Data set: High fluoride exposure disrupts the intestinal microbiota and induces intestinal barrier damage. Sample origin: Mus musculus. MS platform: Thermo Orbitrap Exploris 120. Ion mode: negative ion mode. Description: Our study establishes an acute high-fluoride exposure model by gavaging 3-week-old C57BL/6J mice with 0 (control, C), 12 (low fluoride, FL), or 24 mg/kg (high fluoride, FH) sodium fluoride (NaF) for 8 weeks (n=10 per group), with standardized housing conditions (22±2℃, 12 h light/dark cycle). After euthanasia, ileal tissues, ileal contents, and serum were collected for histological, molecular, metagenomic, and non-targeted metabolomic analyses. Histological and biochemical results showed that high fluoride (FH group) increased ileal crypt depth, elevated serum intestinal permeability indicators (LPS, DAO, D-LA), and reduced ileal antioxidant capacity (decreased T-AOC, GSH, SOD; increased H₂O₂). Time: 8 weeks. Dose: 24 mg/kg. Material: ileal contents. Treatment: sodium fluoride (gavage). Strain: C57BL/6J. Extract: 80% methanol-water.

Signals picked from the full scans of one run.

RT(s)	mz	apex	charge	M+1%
40	618.188	8.8e5	-	-
40	571.162	8.7e5	-	-
40	681.210	8.6e5	-	-
40	158.045	7.8e5	-	-
40	359.119	7.1e5	-	-
40	443.124	6.3e5	-	-
40	428.141	5.5e5	-	-
40	80.917	5.3e5	-	-
40	197.066	4.4e5	-	-
40	597.096	2.8e6	1	25
40	303.130	1.7e6	-	-
40	605.195	1.7e6	1	36
40	218.066	1.2e6	-	-
40	761.146	1.2e6	-	-
40	459.137	1.1e6	-	-
40	320.015	9.7e5	-	-
40	444.134	7.8e5	-	-
40	400.945	6.3e5	-	-
40	471.134	5.8e5	-	-
40	258.074	5.4e5	-	-
40	209.833	5.4e5	-	-
40	300.039	5.2e5	-	-
40	398.129	5.0e5	-	-
40	316.114	4.4e5	-	-
40	328.081	4.2e5	-	-
41	227.103	2.2e6	-	-
41	247.093	2.1e6	-	-
41	205.839	1.6e6	-	-
41	196.811	1.2e6	-	-
41	278.054	7.5e5	-	-
41	197.022	6.8e5	-	-
41	285.082	6.8e5	-	-
41	450.109	6.8e5	-	-
41	563.231	6.5e5	-	-
41	319.114	6.3e5	-	-
41	290.099	6.0e5	-	-
41	252.018	5.4e5	-	-
41	155.002	4.4e5	-	-
41	201.053	4.3e5	-	-
41	220.039	4.0e5	-	-
41	603.177	1.2e6	-	-
41	619.171	1.0e6	-	-
41	430.157	6.2e5	-	-
41	339.093	5.8e5	-	-
41	275.088	2.9e6	-	-
41	581.148	2.4e6	1	24
41	75.009	1.9e6	-	-
41	337.077	1.8e6	-	-
41	260.088	1.8e6	-	-
41	333.095	1.4e6	-	-
41	713.190	1.2e6	1	24
41	217.119	1.1e6	-	-
41	845.232	1.1e6	-	-
41	242.078	1.0e6	-	-
41	221.066	1.0e6	-	-
41	311.098	1.0e6	-	-
41	259.059	8.3e5	-	-
41	329.109	7.9e5	-	-
41	283.078	7.5e5	-	-
41	155.010	6.7e5	-	-
41	199.037	6.5e5	-	-
41	389.130	6.3e5	-	-
41	368.076	6.2e5	-	-
41	228.062	6.0e5	-	-
41	185.056	5.9e5	-	-
41	363.078	5.8e5	-	-
41	171.041	5.8e5	-	-
41	643.172	5.7e5	-	-
41	743.199	5.7e5	-	-
41	248.077	5.4e5	-	-
41	196.028	5.4e5	-	-
41	977.275	5.4e5	-	-
41	185.093	5.1e5	-	-
41	284.125	4.7e5	-	-
41	272.088	4.7e5	-	-
41	591.177	4.6e5	-	-
41	400.145	4.0e5	-	-
41	318.093	4.0e5	-	-
42	193.071	3.1e6	-	-
42	233.077	3.0e6	-	-
42	245.114	2.7e6	-	-
42	217.083	2.5e6	-	-
42	335.049	2.4e6	-	-
42	173.056	2.3e6	-	-
42	321.083	2.2e6	-	-
42	292.035	1.8e6	-	-
42	350.108	1.8e6	-	-
42	231.098	1.8e6	-	-
42	187.072	1.7e6	-	-
42	223.046	1.7e6	-	-
42	326.108	1.6e6	-	-
42	205.035	1.5e6	-	-
42	480.113	1.5e6	-	-
42	427.108	1.2e6	-	-
42	172.061	1.1e6	-	-
42	220.082	1.1e6	-	-
42	250.038	1.0e6	-	-
42	281.054	1.0e6	-	-
42	430.084	9.8e5	-	-
42	367.997	9.7e5	-	-
42	239.044	9.7e5	-	-
42	163.061	9.1e5	-	-
42	144.030	9.0e5	-	-
42	190.072	8.9e5	-	-
42	192.033	8.6e5	-	-
42	357.059	8.4e5	-	-
42	326.064	8.2e5	-	-
42	187.108	8.1e5	-	-
42	184.072	8.0e5	-	-
42	266.088	7.5e5	-	-
42	314.073	7.2e5	-	-
42	332.109	7.2e5	-	-
42	272.054	6.9e5	-	-
42	324.093	6.9e5	-	-
42	261.072	6.5e5	-	-
42	304.114	6.5e5	-	-
42	382.135	6.0e5	-	-
42	386.085	5.8e5	-	-
42	833.236	5.7e5	-	-
42	419.094	5.6e5	-	-
42	262.093	5.3e5	-	-
42	325.113	5.2e5	-	-
42	331.125	5.1e5	-	-
42	476.126	5.1e5	-	-
42	589.161	5.0e5	-	-
42	303.084	4.8e5	-	-
42	847.232	4.7e5	-	-
42	278.124	4.7e5	-	-
42	298.069	4.6e5	-	-
42	331.079	4.5e5	-	-
42	300.084	4.4e5	-	-
42	482.110	4.4e5	-	-
42	373.135	4.3e5	-	-
42	429.124	3.9e5	-	-
42	314.100	3.8e5	-	-
42	245.125	3.8e5	-	-
42	183.006	3.7e5	-	-
42	387.151	3.6e5	-	-
42	290.088	3.2e6	1	15
42	206.049	2.0e6	-	-
42	204.087	1.8e6	-	-
42	111.020	1.7e6	-	-
42	281.035	1.2e6	-	-
42	295.103	1.1e6	-	-
42	265.056	7.7e5	-	-
42	188.056	6.5e5	-	-
42	301.042	6.5e5	-	-
42	306.057	6.5e5	-	-
42	322.114	6.0e5	-	-
42	390.114	6.0e5	-	-
42	115.003	5.8e5	-	-
42	420.069	5.7e5	-	-
42	302.065	5.6e5	-	-
42	441.091	5.5e5	-	-
42	287.053	4.8e5	-	-
42	116.071	4.7e5	-	-
42	328.124	4.6e5	-	-
42	221.030	4.4e5	-	-
42	582.122	4.1e5	-	-
42	175.025	4.0e5	-	-
42	182.045	3.9e5	-	-
42	176.056	3.8e5	-	-
42	254.043	3.8e5	-	-
42	182.075	3.7e5	-	-
42	151.026	1.4e6	-	-
42	116.035	1.1e6	-	-
42	224.979	6.2e5	-	-
42	207.836	1.6e6	-	-
42	323.098	4.1e5	-	-
42	231.062	4.0e5	-	-
43	437.040	1.0e6	-	-
43	366.056	5.2e5	-	-
43	96.922	4.0e5	-	-
43	148.044	3.7e5	-	-
43	92.928	3.0e6	-	-
43	94.925	2.1e6	-	-
43	759.149	1.4e6	-	-
43	204.004	1.2e6	-	-
43	257.927	6.6e5	-	-
43	524.081	4.4e5	-	-
43	154.062	4.2e5	-	-
43	762.149	3.8e5	-	-
44	221.951	1.8e6	-	-
44	238.025	8.9e5	-	-
44	598.099	5.0e5	-	-
44	435.043	1.5e6	1	18
44	180.066	9.4e5	-	-
44	206.001	5.3e5	-	-
44	325.030	3.9e5	-	-
44	265.041	4.2e5	-	-
44	232.047	3.8e5	-	-
44	760.152	4.7e5	-	-
44	104.954	4.0e5	-	-
44	567.160	3.7e5	-	-
45	263.044	1.2e6	-	-
45	102.957	1.1e6	-	-
45	203.103	4.3e5	-	-
45	404.103	1.5e6	-	-
45	607.125	6.9e5	1	37
45	566.156	1.4e6	-	-
